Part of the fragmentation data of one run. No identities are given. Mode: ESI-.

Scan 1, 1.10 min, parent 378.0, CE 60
66.0 12
93.6 14
93.6 14
93.6 12
100.0 12
105.8 20
105.8 16
115.5 14
115.5 15
115.5 19
115.5 15
146.2 15
146.2 16
146.2 12
169.0 39
175.0 82
182.0 100
183.0 22

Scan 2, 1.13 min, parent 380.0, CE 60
77.3 17
77.3 20
77.3 17
86.5 15
93.6 16
93.6 24
93.6 18
101.6 19
105.8 28
115.5 21
115.5 30
115.5 21
146.2 17
146.2 30
146.2 16
175.0 100
245.1 19
374.3 17

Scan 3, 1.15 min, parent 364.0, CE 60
77.3 43
77.3 38
93.6 41
93.6 42
101.6 36
105.8 61
105.8 37
115.5 38
115.5 39
115.5 60
115.5 51
146.2 63
146.2 36
159.0 43
164.9 100
182.0 37
307.1 43
319.0 38

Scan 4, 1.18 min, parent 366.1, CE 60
77.3 4
77.3 4
77.3 4
93.6 5
93.6 5
93.6 5
101.6 4
101.6 4
105.8 4
105.8 7
115.5 5
115.5 7
115.5 5
146.2 4
146.2 7
146.2 4
285.0 4
366.1 100

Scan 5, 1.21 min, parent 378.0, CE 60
77.3 9
77.3 9
77.3 10
93.6 11
93.6 10
101.6 9
101.6 10
105.8 13
115.5 9
115.5 15
115.5 11
146.2 14
146.2 8
169.0 23
175.0 48
182.0 100
183.0 24
184.0 10

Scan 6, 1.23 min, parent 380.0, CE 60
66.0 11
77.3 12
93.6 12
105.8 16
108.0 8
115.5 16
115.5 11
146.2 17
175.0 100
182.0 13
183.0 10
245.1 10
333.1 8
374.3 9

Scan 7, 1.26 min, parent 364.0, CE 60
77.3 34
77.3 36
93.6 30
93.6 44
93.6 32
101.6 30
101.6 29
105.8 59
105.8 35
115.5 65
115.5 42
146.2 63
146.2 35
159.0 38
164.9 100
166.9 44
205.0 40
307.1 50

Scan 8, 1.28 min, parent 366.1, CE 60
66.0 4
77.3 5
77.3 6
77.4 5
93.6 5
93.6 6
93.6 4
101.6 5
105.8 8
115.5 5
115.5 8
115.6 5
146.2 8
146.3 4
166.9 4
285.0 6
307.1 5
366.1 100

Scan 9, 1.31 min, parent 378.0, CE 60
77.3 4
77.3 5
77.3 4
93.6 5
101.6 4
105.8 7
105.8 5
115.5 7
115.5 4
115.5 4
146.2 6
146.2 5
169.0 16
175.0 37
182.0 100
183.0 26
184.0 11
288.1 7

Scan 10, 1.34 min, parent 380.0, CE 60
66.0 11
77.3 11
93.6 11
105.8 11
105.8 17
115.5 13
115.5 11
115.5 16
115.5 12
115.5 13
146.2 10
146.2 18
146.2 10
175.0 100
182.0 14
183.0 16
333.1 11
374.3 11

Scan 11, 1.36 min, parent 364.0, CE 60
77.3 40
77.3 44
93.6 44
93.6 33
101.6 35
101.6 32
105.8 58
105.8 31
115.5 33
115.5 62
115.5 45
146.2 33
146.2 59
146.2 39
159.0 35
164.9 100
166.9 27
307.1 32

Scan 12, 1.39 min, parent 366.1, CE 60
77.3 5
77.3 5
77.3 5
93.6 5
93.6 6
93.6 5
101.6 5
105.8 7
115.5 7
115.5 8
115.5 5
146.2 5
146.2 8
146.2 5
166.9 4
285.0 6
307.1 5
366.1 100

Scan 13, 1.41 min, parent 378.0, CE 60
77.3 14
77.3 16
77.3 15
93.6 14
93.6 18
93.6 14
101.6 16
105.8 22
115.5 15
115.5 23
115.6 17
146.2 22
146.2 13
169.0 42
175.0 100
182.0 81
183.0 17
288.1 37

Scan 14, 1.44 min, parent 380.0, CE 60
77.3 12
77.3 15
77.4 12
93.6 15
93.6 11
101.6 13
101.6 12
105.8 20
105.8 11
115.5 14
115.5 20
115.6 15
146.2 11
146.2 21
146.3 12
175.0 100
333.1 16
374.3 10

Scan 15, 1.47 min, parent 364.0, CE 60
77.3 36
77.3 44
77.4 38
93.6 50
93.6 37
101.6 38
105.8 61
105.8 34
115.5 44
115.5 73
115.6 45
146.2 63
159.0 40
164.9 100
166.9 37
191.0 34
205.0 43
307.1 40

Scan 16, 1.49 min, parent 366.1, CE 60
77.3 6
77.3 5
93.6 7
93.6 5
101.6 5
101.6 5
105.8 8
105.8 5
115.5 6
115.5 10
115.6 7
146.2 9
146.2 6
166.9 5
285.0 10
288.1 6
307.1 7
366.1 100

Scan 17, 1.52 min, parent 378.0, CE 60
77.3 12
77.4 12
93.6 11
93.6 14
98.0 11
105.8 18
115.5 13
115.5 18
115.6 13
130.1 16
146.2 19
169.0 44
175.0 100
182.0 17
256.1 16
288.1 94
289.1 13
374.3 11

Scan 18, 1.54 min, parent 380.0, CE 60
77.3 11
93.6 10
101.6 10
105.8 12
105.8 11
115.5 13
115.5 11
146.2 13
146.2 11
175.0 100
178.1 12
193.1 11
237.1 10
257.1 11
269.1 14
289.1 13
301.1 22
333.1 30

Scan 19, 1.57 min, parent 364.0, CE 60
77.3 31
77.4 29
93.6 44
93.6 29
101.6 28
105.8 51
115.5 31
115.5 49
115.6 34
146.2 29
146.2 52
146.3 29
159.0 41
164.9 100
166.9 42
205.0 34
303.1 39
307.1 46

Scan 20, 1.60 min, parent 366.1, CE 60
77.3 6
77.3 8
77.3 8
93.6 9
93.6 7
101.6 7
101.6 7
105.8 9
115.5 11
115.5 9
146.2 11
146.2 6
169.0 6
285.0 18
288.1 9
307.1 9
329.0 8
366.1 100

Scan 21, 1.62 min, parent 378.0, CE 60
77.3 12
77.3 13
93.6 10
101.6 10
101.6 10
105.8 17
115.5 11
115.5 17
115.5 12
130.1 13
146.2 17
146.2 10
169.0 49
175.0 100
256.1 11
288.1 73
289.1 11
374.3 10

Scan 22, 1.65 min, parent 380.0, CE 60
66.0 7
77.3 8
93.6 8
93.6 10
96.9 8
105.8 11
105.8 10
108.0 8
115.5 8
115.5 8
115.5 11
115.5 12
115.5 8
146.2 8
146.2 11
146.2 11
175.0 100
333.1 8

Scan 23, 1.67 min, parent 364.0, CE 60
66.0 30
77.3 31
93.6 35
101.6 27
105.8 39
105.8 38
115.5 32
115.5 37
115.5 45
146.2 31
146.2 41
146.2 29
159.0 39
164.9 100
166.9 39
294.1 49
307.1 36
317.2 27

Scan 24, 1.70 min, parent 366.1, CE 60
77.3 9
77.4 9
93.6 8
93.6 9
93.6 9
101.6 8
105.8 13
115.5 8
115.5 13
115.6 11
119.0 10
146.2 13
146.3 8
285.0 24
294.1 10
307.1 13
329.0 10
366.1 100

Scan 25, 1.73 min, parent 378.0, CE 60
77.3 10
77.3 12
77.3 12
93.6 15
93.6 11
101.6 10
105.8 16
105.8 10
115.5 13
115.5 19
115.5 13
146.2 17
169.0 63
175.0 100
213.0 13
259.1 16
288.1 13
333.0 19

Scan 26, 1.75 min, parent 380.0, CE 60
66.0 8
77.3 8
93.6 10
100.0 6
101.6 8
105.8 11
108.0 6
115.5 9
115.5 12
115.5 9
146.2 11
175.0 100
374.3 6

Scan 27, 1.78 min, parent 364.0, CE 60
77.3 33
93.6 33
93.6 36
105.8 32
105.8 51
115.5 33
115.5 40
115.5 53
115.5 35
146.2 33
146.2 58
146.2 33
159.0 53
164.9 100
166.9 38
307.1 43
317.2 47
349.2 37

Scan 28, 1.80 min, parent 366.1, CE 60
77.3 11
77.3 11
93.6 11
93.6 10
101.6 11
105.8 14
115.5 11
115.5 15
115.5 11
119.0 28
146.2 14
146.2 10
163.0 33
214.0 11
285.0 36
307.1 14
329.0 16
366.1 100

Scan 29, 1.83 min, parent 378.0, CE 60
77.3 8
77.3 9
93.6 9
93.6 10
93.6 8
101.6 9
105.8 8
105.8 12
105.8 8
115.5 9
115.5 13
115.5 12
146.2 9
146.2 13
169.0 46
175.0 100
213.0 9
333.0 15

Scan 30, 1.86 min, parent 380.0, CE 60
77.3 11
77.3 10
86.5 7
93.6 8
93.6 13
93.6 10
101.6 9
101.6 10
105.8 16
105.8 8
115.5 10
115.5 15
115.5 11
146.2 9
146.2 15
146.2 8
175.0 100
374.3 9

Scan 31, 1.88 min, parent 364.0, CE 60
77.3 33
105.8 46
115.5 36
115.5 46
115.5 44
115.5 36
146.2 33
146.2 51
159.0 68
164.9 100
166.9 45
178.1 37
226.1 33
241.1 35
246.1 34
285.1 64
307.1 40
317.2 68

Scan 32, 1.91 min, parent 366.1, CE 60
77.3 11
77.3 11
93.6 11
93.6 15
93.6 11
105.8 17
115.5 12
115.5 17
115.5 15
119.0 26
146.2 17
163.0 30
214.0 19
246.1 11
285.0 53
307.1 17
329.0 24
366.1 100

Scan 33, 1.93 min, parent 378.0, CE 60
77.3 11
77.3 12
93.6 13
93.6 10
105.8 18
105.8 9
115.5 10
115.5 17
115.5 12
146.2 17
146.2 9
169.0 46
175.0 100
213.0 9
263.0 13
333.0 9
374.3 9
376.3 10

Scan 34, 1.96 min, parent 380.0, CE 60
77.3 9
77.3 9
77.3 9
93.6 9
93.6 11
93.6 9
101.6 8
101.6 8
105.8 8
105.8 14
105.8 8
115.5 11
115.5 14
115.5 10
146.2 8
146.2 13
146.2 9
175.0 100

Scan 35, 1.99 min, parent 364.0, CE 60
93.6 28
105.8 30
105.8 46
115.5 30
115.5 34
115.5 37
115.5 32
146.2 30
146.2 44
159.0 53
164.9 88
166.9 36
226.1 57
241.1 39
246.1 39
285.1 67
307.1 48
317.2 100

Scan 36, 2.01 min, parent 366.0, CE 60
77.3 11
77.3 11
93.6 13
101.6 11
105.8 17
115.5 16
115.5 12
146.2 17
146.2 11
163.0 11
166.9 11
169.0 11
214.0 36
246.1 11
285.0 100
307.1 16
329.0 44
366.1 95

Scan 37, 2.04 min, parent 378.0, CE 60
77.3 11
77.3 10
93.6 11
93.6 9
105.8 14
105.8 9
115.5 9
115.5 16
115.6 12
119.0 8
146.2 16
146.2 9
163.0 10
169.0 65
175.0 100
213.0 13
374.3 9
376.3 14

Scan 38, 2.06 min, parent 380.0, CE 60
77.3 8
77.3 9
77.3 8
93.6 9
93.6 10
93.6 7
101.6 8
105.8 8
105.8 14
115.5 9
115.5 12
115.6 9
146.2 7
146.2 14
146.2 8
175.0 100
191.0 7
374.3 7

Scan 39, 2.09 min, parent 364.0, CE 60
77.3 34
77.3 28
93.6 36
93.6 29
105.8 45
115.5 29
115.5 46
115.5 33
146.2 46
146.2 28
159.0 41
164.9 67
178.1 35
226.1 60
241.1 58
285.1 100
307.1 37
317.2 96

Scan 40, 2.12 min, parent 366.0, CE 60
77.3 4
77.3 5
93.6 6
101.6 4
105.8 8
115.5 5
115.5 7
115.5 5
146.2 8
205.0 10
214.0 33
285.0 100
286.0 10
307.1 6
329.0 46
349.2 4
366.1 7
366.1 37

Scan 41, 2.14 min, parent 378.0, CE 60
77.3 10
93.6 12
93.6 10
101.6 9
105.8 14
115.5 8
115.5 15
115.5 11
119.0 10
146.2 9
146.2 16
146.2 9
163.0 12
169.0 74
175.0 100
213.0 12
374.3 8
376.3 28

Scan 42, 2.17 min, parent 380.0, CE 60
66.0 8
77.3 7
93.6 7
93.6 9
100.0 8
101.6 7
105.8 13
115.5 12
115.6 8
146.2 13
169.0 10
175.0 100
191.0 7
374.3 8

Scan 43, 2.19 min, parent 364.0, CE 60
77.3 9
93.6 10
105.8 12
115.5 14
140.1 9
146.2 14
159.0 11
164.9 19
178.1 36
193.1 12
226.1 57
241.1 54
269.2 11
275.1 10
285.1 83
286.1 11
317.2 100
318.2 11

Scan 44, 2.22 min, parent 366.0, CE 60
77.3 7
93.6 7
101.6 7
105.8 9
115.5 11
115.6 7
146.2 10
205.0 10
214.0 100
229.0 7
242.1 7
285.0 83
286.1 11
307.1 9
318.2 13
329.0 35
366.1 20
366.1 36

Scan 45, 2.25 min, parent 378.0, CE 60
77.3 11
77.3 11
77.3 11
93.6 14
93.6 11
101.6 12
105.8 17
115.5 13
115.5 18
115.5 15
146.2 18
146.2 11
163.0 11
169.0 80
175.0 100
213.0 15
285.1 14
376.3 32

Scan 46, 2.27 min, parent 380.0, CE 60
77.3 8
77.3 10
77.3 8
93.6 8
93.6 12
93.6 7
101.6 10
101.6 8
105.8 14
105.8 8
115.5 9
115.5 15
115.5 10
146.2 14
146.2 8
169.0 9
175.0 100
374.3 7

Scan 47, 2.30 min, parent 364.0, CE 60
77.3 13
93.6 12
105.8 17
115.5 14
115.5 19
115.5 15
146.2 16
159.0 21
164.9 32
166.9 14
178.1 34
226.1 62
241.1 65
275.1 12
285.1 94
307.1 14
317.2 100
318.2 19

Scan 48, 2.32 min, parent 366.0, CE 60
77.3 14
77.3 14
93.6 18
101.6 14
105.8 24
115.5 16
115.5 23
115.5 18
146.2 24
146.2 15
166.9 14
169.0 13
214.0 41
285.0 100
307.1 25
329.0 41
349.2 15
366.1 87

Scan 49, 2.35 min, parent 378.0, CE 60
77.3 12
77.3 10
93.6 14
93.6 10
105.8 17
115.5 9
115.5 18
115.5 12
119.0 9
146.2 16
146.2 9
163.0 11
169.0 68
175.0 100
213.0 13
285.1 17
374.3 9
376.2 36

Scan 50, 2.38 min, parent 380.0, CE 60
66.0 7
77.3 8
77.3 6
93.6 7
93.6 8
105.8 6
105.8 7
105.8 8
115.5 9
115.5 9
115.5 8
146.2 6
146.2 8
146.2 8
146.2 8
169.0 7
175.0 100
374.3 7

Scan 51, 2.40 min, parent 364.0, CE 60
77.3 39
77.4 40
93.6 37
93.6 47
93.6 43
101.6 38
105.8 58
115.5 46
115.5 65
115.6 46
146.2 38
146.2 66
146.2 39
159.0 69
164.9 100
166.9 46
285.1 45
307.1 40

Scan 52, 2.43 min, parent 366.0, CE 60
66.0 14
77.3 15
77.3 14
77.3 15
93.6 19
93.6 15
101.6 15
105.8 23
115.5 17
115.5 23
115.5 17
146.2 19
169.0 17
285.0 64
307.1 19
329.0 29
364.1 14
366.1 100

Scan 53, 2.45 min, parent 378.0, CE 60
77.3 13
93.6 13
101.6 11
105.8 16
115.5 11
115.5 17
115.6 10
119.0 11
146.2 18
169.0 76
175.0 100
213.0 12
226.1 12
241.1 14
285.1 22
331.2 13
374.3 10
376.3 66

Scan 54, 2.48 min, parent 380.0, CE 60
66.0 7
77.3 6
77.3 8
93.6 8
93.6 7
100.0 7
101.6 6
101.6 6
105.8 11
105.8 7
115.5 6
115.5 7
115.5 9
115.5 10
146.2 11
146.2 7
169.0 7
175.0 100

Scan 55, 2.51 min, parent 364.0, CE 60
77.3 45
77.3 41
93.6 36
93.6 51
93.6 39
101.6 41
101.6 35
105.8 60
105.8 34
115.5 42
115.5 65
115.5 43
146.2 59
146.2 37
159.0 67
164.9 100
307.1 43
364.1 48

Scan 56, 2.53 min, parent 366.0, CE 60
77.3 16
77.4 16
93.6 15
93.6 20
101.6 15
105.8 27
115.5 19
115.5 28
115.6 20
146.2 15
146.2 29
166.9 15
285.0 68
307.1 28
329.0 31
349.2 17
364.1 16
366.1 100

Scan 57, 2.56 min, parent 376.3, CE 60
77.3 9
93.6 10
105.8 10
105.8 14
115.5 14
115.6 9
146.2 10
146.2 15
163.0 18
169.0 78
175.0 91
178.1 14
213.0 17
226.1 22
241.1 22
285.1 40
331.2 26
376.3 100

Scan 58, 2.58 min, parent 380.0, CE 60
77.3 9
77.3 11
77.4 10
93.6 10
93.6 11
93.6 9
101.6 10
101.6 9
105.8 8
105.8 14
105.9 8
115.5 10
115.5 14
115.6 12
146.2 7
146.2 15
146.3 9
175.0 100

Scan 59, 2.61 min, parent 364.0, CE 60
77.3 37
77.4 37
93.6 39
93.6 32
105.8 54
115.5 35
115.5 53
115.6 45
146.2 54
146.3 30
159.0 57
164.9 100
166.9 35
249.9 41
293.9 51
307.1 52
334.0 37
349.2 37

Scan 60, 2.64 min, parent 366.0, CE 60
77.3 17
77.3 20
77.4 17
93.6 23
93.6 17
101.6 17
105.8 31
115.5 18
115.5 29
115.6 22
146.2 34
146.3 18
193.1 17
285.0 65
307.1 37
329.0 26
349.2 17
366.1 100

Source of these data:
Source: Homo sapiens
Acquired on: Thermo Scientific LTQ Orbitrap XL
Material: serum
Method: S1P LC-MS/MS
Clinical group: sepsis-induced indirect ARDS
Sample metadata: factor: eARDS
Study: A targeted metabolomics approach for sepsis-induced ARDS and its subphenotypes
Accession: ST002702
